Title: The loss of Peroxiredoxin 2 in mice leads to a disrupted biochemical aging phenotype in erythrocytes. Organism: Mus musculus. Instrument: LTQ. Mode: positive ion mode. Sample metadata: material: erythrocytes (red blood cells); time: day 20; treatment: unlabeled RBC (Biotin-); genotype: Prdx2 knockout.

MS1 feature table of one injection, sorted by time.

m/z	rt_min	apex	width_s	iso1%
148.2	1.91	2.7e4	21	-
329.2	1.91	1.4e4	9	-
105.1	1.91	1.1e4	21	-
469.0	1.91	8.6e3	2	43
410.8	1.92	1.1e4	3	-
475.0	1.93	1.4e4	2	18
121.1	1.93	5.5e4	20	-
214.1	1.93	1.3e4	21	-
160.1	1.95	1.9e4	20	-
278.3	1.95	9.8e3	17	-
412.4	1.98	1.0e4	4	-
226.1	1.99	3.4e4	2	-
209.1	1.99	2.1e4	7	-
231.1	1.99	1.9e4	3	-
185.2	2.00	3.7e4	21	-
422.1	2.01	9.9e3	3	45
316.2	2.02	6.2e4	2	22
276.2	2.02	2.1e4	2	-
256.1	2.03	2.4e4	2	-
189.1	2.03	1.7e4	5	-
354.1	2.03	9.7e3	3	28
527.0	2.03	9.0e3	2	-
409.2	2.04	1.6e4	2	-
474.2	2.04	8.6e3	2	27
242.1	2.04	2.4e4	2	-
445.1	2.06	4.8e4	2	21
107.2	2.06	2.3e4	12	-
411.9	2.06	1.5e4	6	-
394.4	2.07	3.5e4	13	-
422.0	2.07	1.1e4	2	-
293.3	2.07	9.4e3	2	-
255.1	2.10	2.1e4	2	-
229.0	2.11	1.9e4	3	-
224.0	2.12	1.8e4	21	-
392.1	2.12	1.4e4	2	-
279.9	2.13	3.0e4	4	-
410.3	2.14	1.4e4	5	-
411.4	2.15	2.7e4	19	-
218.1	2.15	1.9e4	21	-
433.8	2.17	1.6e4	4	20
219.1	2.17	1.4e4	21	-
310.1	2.17	8.3e3	3	-
129.1	2.18	6.2e4	3	-
146.1	2.18	4.3e4	2	-
411.6	2.19	1.9e4	7	37
190.1	2.19	1.7e4	21	-
232.1	2.21	3.4e4	3	-
384.0	2.21	1.4e4	2	-
604.8	2.21	1.4e4	2	15
339.8	2.21	1.2e4	2	-
389.9	2.21	1.1e4	2	-
409.0	2.21	8.5e3	7	-
837.0	2.22	6.7e4	2	-
343.9	2.22	1.4e4	2	30
338.9	2.22	1.3e4	2	-
318.1	2.22	9.8e3	4	-
417.3	2.22	4.2e4	2	-
517.7	2.22	1.3e4	3	45
441.1	2.22	8.6e3	2	-
208.2	2.23	6.5e4	2	-
312.1	2.23	9.9e3	3	-
315.2	2.23	9.2e3	3	-
310.0	2.23	9.0e3	2	-
340.6	2.23	8.9e3	2	-
134.2	2.25	1.9e4	45	-
261.1	2.26	1.1e4	3	-
445.1	2.26	3.8e4	3	21
270.1	2.27	3.0e4	3	-
239.2	2.27	1.7e4	4	-
284.1	2.27	9.9e3	5	-
275.1	2.27	8.6e3	3	-
164.0	2.28	4.0e4	23	-
159.1	2.28	2.2e4	64	-
176.0	2.28	2.2e4	23	-
244.1	2.29	2.6e4	2	-
410.0	2.29	1.0e4	5	-
329.1	2.29	9.2e3	4	-
148.2	2.30	2.9e4	23	-
403.5	2.30	1.0e4	2	-
410.9	2.31	2.1e4	10	-
245.1	2.31	1.6e4	6	-
329.8	2.31	2.5e4	25	-
412.6	2.31	1.2e4	5	-
300.2	2.32	4.8e4	2	-
599.4	2.32	9.4e3	2	21
445.1	2.34	3.8e4	2	26
246.1	2.34	2.3e4	3	-
368.2	2.34	1.2e4	1	-
247.1	2.34	1.1e4	8	-
121.1	2.35	4.6e4	15	-
411.5	2.35	3.0e4	3	-
224.0	2.35	2.6e4	18	-
144.1	2.35	1.2e4	29	-
283.1	2.35	1.0e4	10	-
434.0	2.37	1.7e4	3	23
408.8	2.37	9.4e3	3	-
120.2	2.38	1.0e4	24	-
411.0	2.39	2.1e4	2	-
259.9	2.39	1.3e4	15	-
410.0	2.40	1.3e4	2	-
214.1	2.42	1.7e4	11	-
411.7	2.43	3.0e4	13	-
473.1	2.45	1.2e4	2	-
416.2	2.47	1.8e4	3	-
287.0	2.47	1.6e4	3	-
264.1	2.47	8.5e3	23	-
227.1	2.48	2.4e4	2	-
242.1	2.48	9.6e3	9	-
300.1	2.49	6.5e4	2	22
145.1	2.49	2.0e4	23	-
261.1	2.49	1.9e4	2	-
507.5	2.49	1.7e4	3	49
419.1	2.49	1.2e4	5	-
201.0	2.50	6.1e4	3	-
206.1	2.50	5.4e4	2	-
188.0	2.50	4.8e4	3	-
314.1	2.50	4.4e4	2	-
184.1	2.50	2.8e4	16	-
315.0	2.50	2.1e4	2	-
507.8	2.50	1.1e4	4	-
413.3	2.50	9.7e3	4	-
426.1	2.50	1.1e4	4	-
280.1	2.50	1.0e4	14	-
394.5	2.51	4.7e4	6	-
225.1	2.51	1.3e4	23	-
328.1	2.51	9.7e3	3	-
194.1	2.53	3.0e4	8	-
233.3	2.53	1.9e4	7	-
105.1	2.53	1.7e4	41	-
363.1	2.53	1.2e4	2	28
193.1	2.53	1.3e4	23	-
474.1	2.53	1.1e4	2	48
441.7	2.53	8.3e3	7	36
127.2	2.54	1.9e4	26	-
410.2	2.54	1.6e4	11	-
113.2	2.54	9.8e3	13	-
190.1	2.56	2.8e4	7	-
126.2	2.56	8.3e3	43	-
228.1	2.56	3.4e4	2	-
138.2	2.56	1.3e4	24	-
227.2	2.57	4.2e4	2	-
284.1	2.57	2.5e4	3	-
179.1	2.57	2.2e4	9	-
258.0	2.57	1.7e4	2	-
275.0	2.57	1.1e4	4	-
274.1	2.57	1.0e4	3	-
219.1	2.58	2.0e4	3	-
220.0	2.58	1.8e4	23	-
192.1	2.59	3.1e4	3	-
221.1	2.59	1.7e4	3	-
359.0	2.60	2.3e4	2	33
162.1	2.60	2.3e4	24	-
251.1	2.60	1.7e4	23	-
230.1	2.60	1.3e4	18	-
584.9	2.60	9.9e3	3	-
288.1	2.60	9.2e3	7	-
250.1	2.60	8.8e3	4	-
374.9	2.61	1.8e4	2	-
236.1	2.61	1.0e4	22	-
352.8	2.61	1.6e4	2	-
314.1	2.61	1.6e4	4	-
600.7	2.61	1.5e4	3	-
317.0	2.61	1.5e4	3	-
628.1	2.61	1.3e4	3	-
406.2	2.61	1.2e4	2	-
407.3	2.61	1.1e4	8	-
574.6	2.62	5.8e4	3	-
245.0	2.62	5.4e4	3	-
573.7	2.62	4.5e4	3	-
383.2	2.62	4.2e4	3	-
382.0	2.62	3.9e4	3	-
422.0	2.62	3.5e4	2	-
223.1	2.62	3.5e4	31	-
244.0	2.62	3.2e4	3	-
610.0	2.62	2.9e4	2	52
431.2	2.62	2.3e4	2	-
413.0	2.62	2.0e4	3	38
423.1	2.62	2.0e4	3	-
319.1	2.62	1.9e4	4	-
215.1	2.62	1.7e4	28	-
775.1	2.62	1.6e4	2	-
438.4	2.62	1.5e4	3	-
596.7	2.62	1.4e4	3	-
576.9	2.62	1.2e4	2	-
363.2	2.62	1.1e4	2	-
594.1	2.62	1.0e4	3	-
657.1	2.62	9.3e3	3	-
319.7	2.62	8.7e3	5	-
614.2	2.62	8.6e3	2	-
639.6	2.62	8.4e3	2	-
457.1	2.63	5.7e4	3	-
591.0	2.63	5.3e4	2	26
382.7	2.63	3.6e4	3	-
316.0	2.63	3.4e4	3	-
609.0	2.63	3.3e4	2	-
614.9	2.63	2.9e4	2	34
302.0	2.63	2.6e4	3	-
568.8	2.63	2.6e4	3	-
433.1	2.63	2.5e4	2	29
453.5	2.63	2.2e4	3	44
